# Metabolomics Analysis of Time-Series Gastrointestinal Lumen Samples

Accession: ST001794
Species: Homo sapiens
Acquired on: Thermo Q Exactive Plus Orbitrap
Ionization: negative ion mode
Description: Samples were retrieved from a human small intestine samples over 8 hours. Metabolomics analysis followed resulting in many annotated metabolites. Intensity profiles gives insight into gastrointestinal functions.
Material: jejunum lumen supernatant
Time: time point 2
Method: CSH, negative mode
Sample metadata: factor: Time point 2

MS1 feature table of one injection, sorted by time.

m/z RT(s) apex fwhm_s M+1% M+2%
197.047 410 1.9e5 13 - -
336.963 410 1.3e5 2 - -
508.348 410 1.2e5 4 - -
201.024 410 6.5e4 7 - -
142.003 410 6.0e4 3 - -
464.329 410 3.9e5 6 - -
393.283 410 2.5e5 4 - -
311.168 410 1.8e5 4 - -
529.681 410 1.4e5 3 - -
325.183 410 1.4e5 7 - -
227.201 410 1.3e5 11 - -
464.917 410 6.0e4 9 - -
142.040 410 5.7e4 5 - -
139.005 411 4.3e5 7 - -
449.311 411 4.0e5 5 20 -
419.319 411 2.7e5 5 - -
439.282 411 2.3e5 5 - -
132.368 411 2.2e5 3 - -
483.326 411 2.1e5 2 - -
171.138 411 2.1e5 2 - -
577.413 411 1.8e5 6 26 -
132.616 411 1.7e5 2 - -
298.129 411 1.7e5 4 - -
434.337 411 1.5e5 3 - -
156.979 411 1.3e5 4 - -
132.619 411 7.2e4 3 - -
291.043 411 7.1e4 6 - -
426.980 411 7.1e4 8 - -
322.893 411 6.6e4 3 - -
316.103 411 1.4e5 3 - -
256.082 411 6.2e4 7 - -
381.008 411 5.4e4 6 - -
344.929 412 1.4e5 6 - -
529.232 412 1.2e5 5 - -
172.953 412 6.8e4 3 - -
316.983 412 6.2e4 23 - -
116.927 412 1.6e5 7 - -
366.992 412 1.4e5 5 - -
157.085 412 6.5e4 12 - -
322.947 412 6.3e4 6 - -
157.014 412 5.9e4 5 - -
393.294 412 1.5e5 3 - -
215.081 412 6.4e4 7 - -
269.248 413 1.1e5 5 - -
220.019 413 1.5e5 5 - -
486.898 413 6.0e4 5 - -
212.096 413 2.5e5 34 - -
370.242 413 1.2e5 2 - -
118.968 413 6.0e4 19 - -
440.948 414 5.8e4 3 - -
135.034 414 2.4e5 3 - -
146.023 414 1.0e5 14 - -
445.220 415 2.2e5 9 - -
336.963 415 1.3e5 4 - -
507.513 415 1.1e5 4 - -
627.519 415 6.4e4 3 - -
141.052 415 5.8e4 3 - -
215.067 415 8.1e4 2 - -
264.016 415 6.2e4 4 - -
135.034 416 2.3e5 2 - -
212.926 416 2.5e5 4 - -
287.993 417 5.5e4 4 - -
213.021 417 1.5e5 11 - -
140.985 417 9.7e4 7 - -
211.066 417 6.0e4 6 - -
213.015 417 5.9e4 8 - -
139.005 417 3.6e5 4 - -
486.899 417 5.7e4 4 - -
129.091 418 5.5e4 4 - -
212.109 418 1.5e5 3 - -
201.024 418 1.2e5 4 - -
173.956 419 2.4e5 10 - -
196.024 419 1.0e5 7 - -
336.909 419 6.5e4 24 - -
269.088 419 6.0e4 10 - -
455.012 419 5.7e4 6 - -
116.024 419 1.1e5 5 - -
218.962 419 6.7e4 6 - -
215.081 419 6.2e4 5 - -
398.986 420 5.9e4 5 - -
291.043 421 6.2e4 10 - -
135.034 421 2.4e5 4 - -
137.026 421 1.3e5 3 - -
146.964 421 1.1e5 3 - -
374.894 421 5.8e4 8 - -
212.048 421 1.5e5 7 - -
409.243 422 6.1e4 14 - -
139.005 422 2.7e5 4 - -
138.018 422 1.0e5 8 - -
201.024 423 8.2e4 4 - -
158.970 423 6.2e4 4 - -
213.132 423 1.5e5 8 - -
483.327 423 1.2e5 2 - -
455.012 423 6.4e4 4 - -
383.174 423 6.0e4 7 - -
146.096 423 5.9e4 4 - -
482.332 423 5.7e4 5 - -
135.034 424 2.4e5 6 - -
288.908 424 1.7e5 18 - -
233.923 424 1.4e5 4 - -
